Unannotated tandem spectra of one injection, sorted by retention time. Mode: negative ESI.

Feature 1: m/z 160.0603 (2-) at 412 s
160.0602 = 119 / 121.5349 = 71 / 121.5163 = 158 / 121.4973 = 87 / 121.4861 = 41 / 121.4720 = 146 / 121.4619 = 55 / 121.4476 = 82 / 121.4380 = 27 / 121.4229 = 27 / 116.0342 = 232 / 98.0601 = 51 / 98.0235 = 346 / 77.7807 = 46 / 77.7754 = 66 / 77.7657 = 153 / 77.7430 = 131 / 77.7384 = 35 / 77.7306 = 61 / 74.0235 = 999 / 72.0441 = 62 / 70.0285 = 100

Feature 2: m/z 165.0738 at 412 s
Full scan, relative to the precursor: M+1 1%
165.0740 = 622 / 148.0473 = 999 / 147.0436 = 63 / 121.0481 = 46 / 73.0114 = 55 / 72.0078 = 184 / 54.9895 = 27

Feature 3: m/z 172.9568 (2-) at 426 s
172.9570 = 115 / 154.9462 = 999 / 121.5365 = 26 / 121.5205 = 23 / 121.5099 = 47 / 121.4941 = 31 / 121.4733 = 41 / 121.4520 = 25 / 77.7762 = 26 / 77.7678 = 26 / 77.7432 = 42 / 77.7327 = 33 / 76.9687 = 77

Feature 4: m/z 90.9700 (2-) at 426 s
93.0001 = 791 / 90.9702 = 206 / 77.7811 = 33 / 77.7764 = 62 / 77.7684 = 57 / 77.7602 = 41 / 77.7553 = 29 / 77.7489 = 23 / 77.7442 = 94 / 77.7339 = 64 / 77.7228 = 29 / 75.9608 = 84 / 74.9895 = 999 / 59.9660 = 137

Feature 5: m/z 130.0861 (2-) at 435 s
143.1042 = 37 / 130.0861 = 999 / 121.5333 = 70 / 121.5195 = 185 / 121.5085 = 87 / 121.4954 = 158 / 121.4761 = 129 / 121.4652 = 133 / 121.4469 = 96 / 121.4274 = 67 / 109.3457 = 39 / 105.0824 = 40 / 93.3898 = 37 / 77.7881 = 38 / 77.7805 = 87 / 77.7752 = 87 / 77.7685 = 185 / 77.7558 = 71 / 77.7464 = 146 / 77.7408 = 77 / 77.7314 = 104 / 77.7214 = 72

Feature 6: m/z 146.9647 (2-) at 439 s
121.5401 = 27 / 121.5319 = 34 / 121.5203 = 54 / 121.5092 = 75 / 121.4980 = 44 / 121.4881 = 47 / 121.4717 = 112 / 121.4453 = 47 / 121.4275 = 31 / 93.4724 = 27 / 77.8005 = 26 / 77.7891 = 21 / 77.7775 = 63 / 77.7665 = 109 / 77.7553 = 33 / 77.7470 = 33 / 77.7417 = 71 / 77.7336 = 59 / 77.7201 = 31 / 70.8030 = 20 / 61.9871 = 999

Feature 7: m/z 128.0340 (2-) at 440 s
128.0339 = 999 / 121.5814 = 66 / 121.5381 = 191 / 121.5185 = 295 / 121.4983 = 178 / 121.4878 = 77 / 121.4710 = 336 / 121.4470 = 180 / 116.8882 = 55 / 93.4791 = 52 / 93.4063 = 53 / 86.9606 = 60 / 77.7813 = 120 / 77.7761 = 104 / 77.7711 = 114 / 77.7655 = 271 / 77.7551 = 61 / 77.7474 = 111 / 77.7419 = 174 / 77.7347 = 134 / 77.7300 = 58 / 77.7216 = 81

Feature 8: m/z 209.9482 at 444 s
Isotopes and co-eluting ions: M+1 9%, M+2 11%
209.9482 = 687 / 61.9871 = 999

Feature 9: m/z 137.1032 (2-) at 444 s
148.4408 = 45 / 137.1033 = 999 / 130.4077 = 46 / 121.5423 = 63 / 121.5344 = 64 / 121.5240 = 96 / 121.5120 = 170 / 121.5035 = 120 / 121.4911 = 163 / 121.4758 = 180 / 121.4651 = 96 / 121.4493 = 101 / 77.7841 = 62 / 77.7774 = 132 / 77.7673 = 206 / 77.7625 = 59 / 77.7563 = 82 / 77.7483 = 83 / 77.7428 = 147 / 77.7348 = 110 / 77.7301 = 77 / 77.7216 = 74

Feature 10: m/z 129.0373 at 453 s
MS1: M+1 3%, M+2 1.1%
129.0377 = 999 / 121.5386 = 179 / 121.5182 = 375 / 121.5072 = 228 / 121.4954 = 203 / 121.4850 = 178 / 121.4688 = 539 / 121.4595 = 141 / 121.4422 = 164 / 121.4247 = 123 / 77.7762 = 244 / 77.7656 = 516 / 77.7545 = 128 / 77.7452 = 235 / 77.7398 = 203 / 77.7317 = 327 / 77.7266 = 99

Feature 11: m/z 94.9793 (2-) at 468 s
94.9793 = 352 / 77.7652 = 23 / 76.9688 = 999

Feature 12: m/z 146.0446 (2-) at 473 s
146.0442 = 149 / 121.5342 = 117 / 121.5178 = 88 / 121.5066 = 127 / 121.4897 = 115 / 121.4667 = 212 / 121.4454 = 106 / 121.4232 = 46 / 116.0339 = 164 / 104.0339 = 110 / 98.0234 = 326 / 84.0441 = 384 / 77.7782 = 84 / 77.7690 = 48 / 77.7642 = 192 / 77.7441 = 93 / 77.7387 = 70 / 77.7326 = 76 / 74.0235 = 999 / 72.0444 = 77 / 70.0284 = 120 / 57.0332 = 91

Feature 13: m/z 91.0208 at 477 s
91.0209 = 113 / 77.7826 = 24 / 77.7780 = 43 / 77.7709 = 36 / 77.7663 = 83 / 77.7611 = 29 / 77.7452 = 63 / 77.7359 = 40 / 77.7304 = 53 / 77.7212 = 26 / 75.9608 = 50 / 74.9895 = 999 / 59.9661 = 109

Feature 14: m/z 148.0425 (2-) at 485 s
121.5401 = 276 / 121.5296 = 294 / 121.5157 = 922 / 121.5050 = 186 / 121.4904 = 578 / 121.4711 = 999 / 121.4518 = 399 / 121.4415 = 267 / 121.4225 = 186 / 93.4784 = 164 / 85.6591 = 154 / 77.7896 = 195 / 77.7851 = 155 / 77.7771 = 681 / 77.7645 = 793 / 77.7415 = 639 / 77.7319 = 608 / 77.7216 = 325 / 77.7170 = 177 / 77.7112 = 157 / 77.7007 = 179 / 55.8864 = 164

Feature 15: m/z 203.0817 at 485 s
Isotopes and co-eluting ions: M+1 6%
203.0815 = 955 / 159.0913 = 248 / 142.0651 = 201 / 116.0492 = 999 / 74.8855 = 48 / 74.0236 = 187 / 72.0078 = 144 / 52.9637 = 42

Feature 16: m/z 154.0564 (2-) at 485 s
173.2907 = 147 / 170.2672 = 137 / 154.0568 = 377 / 121.5348 = 512 / 121.5193 = 399 / 121.5081 = 451 / 121.4913 = 637 / 121.4694 = 999 / 121.4497 = 509 / 121.4273 = 143 / 105.0495 = 190 / 93.4717 = 194 / 82.2685 = 136 / 77.7888 = 153 / 77.7801 = 207 / 77.7748 = 291 / 77.7668 = 798 / 77.7474 = 306 / 77.7415 = 603 / 77.7309 = 478 / 77.7203 = 142 / 62.2395 = 147

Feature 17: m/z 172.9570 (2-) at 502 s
172.9572 = 102 / 154.9462 = 999 / 121.5149 = 47 / 121.4641 = 26 / 77.7654 = 42 / 77.7448 = 29 / 77.7332 = 20 / 76.9688 = 54

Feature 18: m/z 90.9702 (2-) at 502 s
93.0001 = 631 / 90.9701 = 246 / 77.8096 = 21 / 77.7778 = 54 / 77.7637 = 100 / 77.7549 = 31 / 77.7438 = 88 / 77.7324 = 60 / 77.7279 = 28 / 77.7208 = 41 / 77.7090 = 23 / 75.9612 = 74 / 74.9896 = 999 / 59.9660 = 151

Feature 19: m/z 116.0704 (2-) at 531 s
121.5350 = 113 / 121.5217 = 65 / 121.5126 = 258 / 121.4985 = 88 / 121.4896 = 158 / 121.4722 = 167 / 121.4535 = 44 / 121.4436 = 127 / 121.4255 = 57 / 116.0704 = 999 / 112.9050 = 38 / 77.7794 = 67 / 77.7745 = 137 / 77.7682 = 72 / 77.7630 = 129 / 77.7560 = 49 / 77.7515 = 47 / 77.7468 = 63 / 77.7420 = 221 / 77.7333 = 87 / 77.7190 = 74 / 77.7031 = 38

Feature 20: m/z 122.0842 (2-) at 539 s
124.0435 = 72 / 122.0843 = 999 / 98.7218 = 75 / 97.0403 = 63 / 93.4749 = 80 / 91.7557 = 85 / 77.7773 = 269 / 77.7686 = 229 / 77.7628 = 206 / 77.7544 = 106 / 77.7425 = 366 / 77.7313 = 196 / 77.7199 = 97 / 62.9287 = 62

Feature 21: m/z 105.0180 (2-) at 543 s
121.5340 = 219 / 121.5157 = 408 / 121.5054 = 190 / 121.4965 = 139 / 121.4856 = 174 / 121.4725 = 347 / 121.4618 = 170 / 121.4477 = 199 / 121.4231 = 125 / 105.0181 = 999 / 93.4804 = 97 / 77.7854 = 96 / 77.7749 = 267 / 77.7649 = 436 / 77.7605 = 128 / 77.7424 = 464 / 77.7383 = 134 / 77.7310 = 231 / 77.7190 = 123 / 75.0075 = 387 / 72.9919 = 708 / 59.0129 = 93

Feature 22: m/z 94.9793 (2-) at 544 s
94.9793 = 357 / 77.7649 = 21 / 76.9688 = 999

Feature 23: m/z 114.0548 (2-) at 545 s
121.5385 = 106 / 121.5250 = 110 / 121.5165 = 189 / 121.5029 = 75 / 121.4923 = 173 / 121.4763 = 99 / 121.4653 = 170 / 121.4493 = 118 / 121.4210 = 53 / 114.0547 = 999 / 93.4773 = 53 / 77.7829 = 61 / 77.7782 = 128 / 77.7715 = 73 / 77.7669 = 179 / 77.7597 = 71 / 77.7551 = 78 / 77.7463 = 91 / 77.7409 = 105 / 77.7322 = 145 / 77.7230 = 50 / 77.7082 = 43

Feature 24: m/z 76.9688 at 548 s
76.9688 = 999 / 59.9661 = 43 / 57.8883 = 7

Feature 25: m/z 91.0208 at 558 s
91.0208 = 110 / 77.8001 = 26 / 77.7835 = 23 / 77.7791 = 36 / 77.7736 = 28 / 77.7709 = 47 / 77.7659 = 85 / 77.7593 = 40 / 77.7488 = 22 / 77.7440 = 76 / 77.7343 = 39 / 77.7252 = 23 / 77.7192 = 30 / 75.9610 = 46 / 74.9895 = 999 / 59.9661 = 76

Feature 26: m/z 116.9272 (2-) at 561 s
121.5475 = 16 / 121.5316 = 32 / 121.5168 = 99 / 121.5064 = 34 / 121.4895 = 70 / 121.4787 = 23 / 121.4697 = 107 / 121.4597 = 19 / 121.4480 = 60 / 121.4387 = 18 / 121.4263 = 21 / 116.9270 = 999 / 99.9245 = 637 / 90.2357 = 17 / 82.5138 = 18 / 77.7756 = 41 / 77.7678 = 71 / 77.7624 = 35 / 77.7545 = 23 / 77.7434 = 98 / 77.7327 = 54 / 77.7218 = 29

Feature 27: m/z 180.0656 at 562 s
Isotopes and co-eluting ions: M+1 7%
180.0657 = 999 / 163.0389 = 650 / 162.0539 = 15 / 136.0755 = 14 / 119.0489 = 288 / 107.0489 = 18 / 106.0410 = 19 / 93.0333 = 160 / 74.0234 = 23 / 72.0078 = 177

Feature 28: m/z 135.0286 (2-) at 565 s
139.1100 = 47 / 135.0284 = 315 / 121.5791 = 64 / 121.5357 = 136 / 121.5091 = 231 / 121.4939 = 179 / 121.4832 = 88 / 121.4728 = 181 / 121.4623 = 94 / 121.4507 = 70 / 121.4430 = 64 / 121.4212 = 50 / 77.7751 = 150 / 77.7674 = 191 / 77.7618 = 62 / 77.7537 = 61 / 77.7427 = 245 / 77.7326 = 131 / 77.7215 = 69 / 75.0075 = 999 / 72.9918 = 78 / 59.0125 = 74

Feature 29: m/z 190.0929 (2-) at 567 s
190.0929 = 999 / 172.0691 = 552 / 127.0758 = 299 / 121.5327 = 38 / 121.5230 = 25 / 121.5142 = 111 / 121.4954 = 74 / 121.4846 = 24 / 121.4802 = 37 / 121.4715 = 98 / 121.4476 = 48 / 113.0650 = 22 / 99.0535 = 140 / 77.7791 = 42 / 77.7696 = 36 / 77.7641 = 93 / 77.7549 = 49 / 77.7476 = 35 / 77.7424 = 86 / 77.7353 = 25 / 77.7306 = 44 / 75.0116 = 96

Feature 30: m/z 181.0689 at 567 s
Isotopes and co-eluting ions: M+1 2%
181.0692 = 999 / 164.0421 = 731 / 120.0522 = 179 / 94.0366 = 99 / 93.0333 = 74 / 86.9610 = 47 / 73.0110 = 50 / 72.0078 = 127

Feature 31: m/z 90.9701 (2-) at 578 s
93.0001 = 677 / 90.9701 = 328 / 77.7880 = 26 / 77.7774 = 62 / 77.7728 = 22 / 77.7674 = 94 / 77.7445 = 85 / 77.7314 = 66 / 77.7237 = 20 / 77.7190 = 35 / 75.9609 = 57 / 74.9895 = 999 / 59.9661 = 156

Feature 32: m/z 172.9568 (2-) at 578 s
172.9568 = 92 / 154.9462 = 999 / 121.5103 = 37 / 121.4897 = 21 / 121.4744 = 33 / 121.4487 = 22 / 77.7645 = 33 / 77.7462 = 26 / 77.7329 = 28 / 76.9687 = 52

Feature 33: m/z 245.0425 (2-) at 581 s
245.0427 = 999 / 237.9576 = 30 / 212.3907 = 73 / 171.0053 = 229 / 152.9948 = 559 / 121.5372 = 72 / 121.5183 = 99 / 121.5070 = 57 / 121.4980 = 50 / 121.4882 = 47 / 121.4741 = 113 / 121.4634 = 48 / 121.4496 = 67 / 96.9684 = 49 / 78.9578 = 838 / 77.7990 = 26 / 77.7781 = 82 / 77.7683 = 95 / 77.7627 = 43 / 77.7457 = 95 / 77.7331 = 69 / 77.7207 = 24

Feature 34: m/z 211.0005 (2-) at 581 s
213.3136 = 38 / 211.0005 = 999 / 121.5186 = 52 / 121.5077 = 25 / 121.4953 = 61 / 121.4850 = 29 / 121.4655 = 60 / 121.4486 = 35 / 120.9681 = 55 / 96.9686 = 78 / 78.9578 = 298 / 77.7802 = 21 / 77.7758 = 22 / 77.7689 = 27 / 77.7634 = 50 / 77.7566 = 18 / 77.7522 = 18 / 77.7431 = 63 / 77.7336 = 36 / 77.7289 = 16 / 77.7188 = 15 / 62.9630 = 29

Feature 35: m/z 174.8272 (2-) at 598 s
174.8274 = 999 / 156.9433 = 14 / 121.5380 = 16 / 121.5250 = 10 / 121.5163 = 28 / 121.5027 = 18 / 121.4942 = 18 / 121.4767 = 19 / 121.4662 = 27 / 121.4496 = 17 / 121.4231 = 7 / 92.5628 = 7 / 77.7955 = 8 / 77.7837 = 7 / 77.7793 = 14 / 77.7722 = 18 / 77.7681 = 17 / 77.7609 = 12 / 77.7476 = 13 / 77.7424 = 29 / 77.7342 = 17 / 77.7203 = 9

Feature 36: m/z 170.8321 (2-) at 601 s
170.8322 = 999 / 121.5312 = 7 / 121.5209 = 5 / 121.5105 = 14 / 121.4896 = 9 / 121.4747 = 13 / 121.4487 = 9 / 77.7805 = 5 / 77.7754 = 7 / 77.7648 = 11 / 77.7462 = 10 / 77.7330 = 11

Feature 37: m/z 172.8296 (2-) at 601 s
172.8297 = 999 / 154.9463 = 47 / 121.5414 = 5 / 121.5149 = 17 / 121.4987 = 7 / 121.4882 = 8 / 121.4764 = 6 / 121.4655 = 12 / 121.4446 = 5 / 77.7780 = 11 / 77.7699 = 10 / 77.7645 = 9 / 77.7606 = 6 / 77.7440 = 17 / 77.7332 = 12 / 77.7218 = 6

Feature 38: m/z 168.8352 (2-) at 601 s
168.8352 = 999 / 121.5347 = 8 / 121.5197 = 9 / 121.5085 = 9 / 121.4932 = 12 / 121.4723 = 17 / 121.4512 = 5 / 77.7799 = 6 / 77.7660 = 18 / 77.7425 = 15 / 77.7322 = 10

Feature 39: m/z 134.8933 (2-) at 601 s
134.8934 = 999 / 121.5368 = 23 / 121.5204 = 17 / 121.5126 = 68 / 121.4958 = 33 / 121.4856 = 32 / 121.4754 = 13 / 121.4648 = 56 / 121.4449 = 34 / 121.4248 = 12 / 120.4013 = 11 / 99.9245 = 132 / 93.4762 = 11 / 90.1478 = 13 / 77.7790 = 24 / 77.7738 = 20 / 77.7704 = 14 / 77.7653 = 59 / 77.7578 = 11 / 77.7428 = 56 / 77.7321 = 35 / 77.7212 = 16

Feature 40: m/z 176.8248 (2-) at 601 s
176.8250 = 999 / 121.7891 = 17 / 121.5602 = 17 / 121.5335 = 26 / 121.5256 = 22 / 121.5170 = 101 / 121.4996 = 22 / 121.4902 = 55 / 121.4686 = 104 / 121.4473 = 53 / 121.4257 = 25 / 78.9987 = 16 / 77.7912 = 26 / 77.7823 = 28 / 77.7774 = 73 / 77.7694 = 47 / 77.7638 = 54 / 77.7439 = 88 / 77.7338 = 55 / 77.7226 = 37 / 77.7114 = 17 / 74.9810 = 18

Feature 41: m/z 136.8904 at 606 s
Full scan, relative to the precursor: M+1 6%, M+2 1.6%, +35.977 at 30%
136.8904 = 999 / 99.9245 = 110 / 87.9569 = 13 / 54.0043 = 11

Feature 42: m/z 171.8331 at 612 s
171.8330 = 999 / 136.8615 = 205 / 134.8642 = 211 / 121.5410 = 31 / 121.5318 = 23 / 121.5154 = 99 / 121.4899 = 49 / 121.4705 = 98 / 121.4497 = 45 / 93.4739 = 18 / 77.7791 = 57 / 77.7743 = 21 / 77.7712 = 21 / 77.7660 = 81 / 77.7421 = 58 / 77.7319 = 48 / 77.7214 = 30 / 77.7101 = 17 / 56.3031 = 15

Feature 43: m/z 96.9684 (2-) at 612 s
78.9726 = 229 / 78.9655 = 999 / 78.9578 = 929 / 78.1393 = 220 / 77.7905 = 267 / 77.7804 = 678 / 77.7714 = 752 / 77.7654 = 804 / 77.7611 = 318 / 77.7556 = 335 / 77.7488 = 418 / 77.7433 = 853 / 77.7314 = 489 / 77.7236 = 271 / 77.7158 = 199 / 52.9632 = 190 / 51.7392 = 185

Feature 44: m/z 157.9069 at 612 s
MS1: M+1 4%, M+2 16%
157.9071 = 824 / 121.5571 = 29 / 121.5446 = 36 / 121.5353 = 45 / 121.5245 = 35 / 121.5137 = 142 / 121.4929 = 74 / 121.4771 = 66 / 121.4661 = 64 / 121.4511 = 66 / 77.7814 = 44 / 77.7711 = 45 / 77.7652 = 81 / 77.7466 = 93 / 77.7410 = 46 / 77.7331 = 89 / 77.7198 = 42 / 61.9871 = 999

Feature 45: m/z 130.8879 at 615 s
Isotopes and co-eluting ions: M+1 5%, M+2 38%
130.8880 = 999 / 121.5373 = 15 / 121.5189 = 36 / 121.5007 = 20 / 121.4892 = 10 / 121.4760 = 31 / 121.4654 = 13 / 121.4517 = 18 / 77.7782 = 18 / 77.7689 = 34 / 77.7642 = 12 / 77.7594 = 10 / 77.7468 = 24 / 77.7414 = 13 / 77.7346 = 19 / 77.7219 = 11

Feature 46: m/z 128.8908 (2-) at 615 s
128.8908 = 999 / 121.5442 = 13 / 121.5258 = 12 / 121.5169 = 43 / 121.4971 = 21 / 121.4722 = 41 / 121.4500 = 22 / 121.4264 = 11 / 93.4736 = 8 / 84.3853 = 7 / 81.0938 = 7 / 77.8025 = 7 / 77.7919 = 6 / 77.7827 = 11 / 77.7777 = 17 / 77.7679 = 32 / 77.7466 = 26 / 77.7419 = 9 / 77.7345 = 24 / 77.7222 = 11 / 54.5142 = 6 / 52.5288 = 6

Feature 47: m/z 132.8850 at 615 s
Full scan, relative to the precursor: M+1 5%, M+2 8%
132.8851 = 999 / 121.5450 = 20 / 121.5354 = 23 / 121.5175 = 77 / 121.4997 = 40 / 121.4885 = 26 / 121.4755 = 66 / 121.4652 = 20 / 121.4524 = 36 / 77.7809 = 34 / 77.7719 = 23 / 77.7662 = 46 / 77.7576 = 20 / 77.7513 = 22 / 77.7450 = 55 / 77.7404 = 19 / 77.7332 = 30

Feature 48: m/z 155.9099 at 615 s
155.9099 = 751 / 61.9871 = 999

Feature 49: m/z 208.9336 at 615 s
154.9458 = 225 / 121.5411 = 378 / 121.5214 = 710 / 121.5103 = 495 / 121.5011 = 524 / 121.4891 = 451 / 121.4736 = 999 / 121.4474 = 496 / 77.7777 = 510 / 77.7734 = 358 / 77.7672 = 988 / 77.7624 = 319 / 77.7570 = 356 / 77.7484 = 268 / 77.7428 = 636 / 77.7348 = 410 / 77.7217 = 326 / 61.0456 = 172

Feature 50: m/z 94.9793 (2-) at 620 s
94.9794 = 360 / 76.9688 = 999

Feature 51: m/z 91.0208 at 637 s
91.0207 = 117 / 77.8009 = 21 / 77.7767 = 70 / 77.7683 = 80 / 77.7426 = 81 / 77.7366 = 34 / 77.7314 = 58 / 77.7203 = 28 / 75.9609 = 58 / 74.9895 = 999 / 59.9661 = 88

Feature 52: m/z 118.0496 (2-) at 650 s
121.5414 = 26 / 121.5274 = 36 / 121.5183 = 74 / 121.5040 = 26 / 121.4943 = 51 / 121.4762 = 52 / 121.4571 = 21 / 121.4478 = 25 / 118.0498 = 141 / 77.7811 = 31 / 77.7739 = 43 / 77.7686 = 56 / 77.7621 = 20 / 77.7476 = 47 / 77.7420 = 21 / 77.7329 = 39 / 74.0235 = 999 / 72.0079 = 498

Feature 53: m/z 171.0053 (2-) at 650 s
171.0063 = 165 / 121.5209 = 33 / 121.4958 = 34 / 121.4765 = 31 / 121.4467 = 22 / 96.9682 = 55 / 78.9578 = 999 / 77.7774 = 30 / 77.7652 = 27 / 77.7425 = 27 / 77.7327 = 28

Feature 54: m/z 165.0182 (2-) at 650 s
165.0181 = 122 / 121.5420 = 36 / 121.5333 = 28 / 121.5130 = 109 / 121.4938 = 102 / 121.4791 = 42 / 121.4680 = 88 / 121.4547 = 43 / 121.4286 = 29 / 121.4200 = 27 / 121.0282 = 999 / 77.7806 = 69 / 77.7758 = 31 / 77.7707 = 57 / 77.7652 = 63 / 77.7615 = 23 / 77.7551 = 32 / 77.7478 = 62 / 77.7423 = 52 / 77.7349 = 48 / 77.7224 = 35 / 75.0076 = 27

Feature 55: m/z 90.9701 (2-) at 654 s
94.1624 = 20 / 93.4786 = 24 / 93.0001 = 692 / 90.9702 = 466 / 77.7803 = 63 / 77.7754 = 29 / 77.7686 = 112 / 77.7638 = 35 / 77.7566 = 34 / 77.7474 = 85 / 77.7419 = 45 / 77.7327 = 50 / 77.7233 = 41 / 75.9607 = 68 / 74.9895 = 999 / 70.1785 = 20 / 59.9661 = 166

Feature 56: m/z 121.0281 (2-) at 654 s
130.5860 = 172 / 121.0285 = 817 / 116.9517 = 177 / 108.1757 = 176 / 92.1135 = 161 / 86.9409 = 161 / 77.8032 = 237 / 77.7910 = 241 / 77.7787 = 581 / 77.7726 = 258 / 77.7670 = 549 / 77.7512 = 285 / 77.7465 = 999 / 77.7371 = 371 / 77.7323 = 251 / 77.7299 = 200 / 77.7226 = 219 / 76.1066 = 146 / 74.3868 = 160 / 69.1010 = 170 / 66.8027 = 141 / 56.1024 = 149

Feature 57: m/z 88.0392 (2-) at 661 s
88.0392 = 999 / 84.2606 = 51 / 77.7913 = 61 / 77.7818 = 152 / 77.7765 = 92 / 77.7674 = 260 / 77.7583 = 60 / 77.7461 = 252 / 77.7349 = 203 / 77.7235 = 95 / 77.7156 = 56 / 61.3785 = 52 / 52.4772 = 55

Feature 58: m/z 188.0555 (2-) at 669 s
188.0548 = 374 / 170.0447 = 237 / 146.0447 = 108 / 144.0652 = 445 / 128.0340 = 999 / 126.0547 = 79 / 121.5383 = 106 / 121.5198 = 199 / 121.5092 = 56 / 121.4894 = 135 / 121.4762 = 142 / 121.4653 = 82 / 121.4520 = 88 / 121.4274 = 66 / 102.0547 = 751 / 100.0754 = 177 / 77.7814 = 78 / 77.7720 = 62 / 77.7666 = 194 / 77.7444 = 219 / 77.7320 = 114 / 59.0126 = 322

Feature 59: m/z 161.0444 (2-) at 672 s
161.0444 = 370 / 143.0332 = 56 / 121.5387 = 79 / 121.5300 = 83 / 121.5105 = 197 / 121.4921 = 180 / 121.4699 = 244 / 121.4452 = 105 / 101.0230 = 301 / 99.0439 = 999 / 77.7980 = 53 / 77.7785 = 119 / 77.7736 = 62 / 77.7688 = 97 / 77.7635 = 116 / 77.7504 = 48 / 77.7420 = 148 / 77.7353 = 74 / 77.7301 = 65 / 77.7227 = 52 / 59.0125 = 166 / 57.0333 = 942

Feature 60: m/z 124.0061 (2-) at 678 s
124.0061 = 682 / 79.9561 = 999

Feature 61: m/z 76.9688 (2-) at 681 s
94.9793 = 239 / 80.8156 = 7 / 76.9688 = 999 / 59.9660 = 44 / 56.2281 = 7

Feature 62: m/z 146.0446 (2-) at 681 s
146.0444 = 204 / 128.0339 = 444 / 121.5811 = 66 / 121.5314 = 132 / 121.5123 = 398 / 121.4942 = 237 / 121.4685 = 408 / 121.4455 = 188 / 121.4217 = 60 / 104.9321 = 68 / 102.0547 = 999 / 95.0504 = 61 / 93.4803 = 85 / 77.7784 = 146 / 77.7727 = 170 / 77.7635 = 293 / 77.7541 = 84 / 77.7413 = 294 / 77.7344 = 87 / 77.7292 = 136 / 77.7218 = 100 / 54.0077 = 61

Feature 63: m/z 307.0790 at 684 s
307.0791 = 999 / 273.0913 = 565 / 255.0812 = 354 / 211.2302 = 579 / 211.0916 = 288 / 144.0483 = 659 / 143.0451 = 596 / 129.0373 = 359 / 128.0340 = 588 / 74.0230 = 137

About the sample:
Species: Homo sapiens
Instrument: Thermo Q Exactive HF hybrid Orbitrap
Preparation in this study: Lipid extraction (Vorkas method), dried and resolubilized in isopropanol:acetonitrile:water; UPLC-MS/MS on CSH-C18 column, Q Exactive HF, polarity switching, data-dependent Top 10; LipidBlast search.
Study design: Pancreatic cancer cells were treated with the glutamine antagonist DON or vehicle to test how broad glutamine antagonism affects metabolism. Lipidomics of treated cells examined changes in membrane lipids.
Treatment: vehicle (PBS)
Material: cultured PDAC cells
Sample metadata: chromatography: HILIC; WatersTM CSH-C18 (2.1 x100 mm, 1.7 μm)
Title: Targeting Pancreatic Cancer Metabolic Dependencies through Glutamine Antagonism (Lipidomics-human)
Accession: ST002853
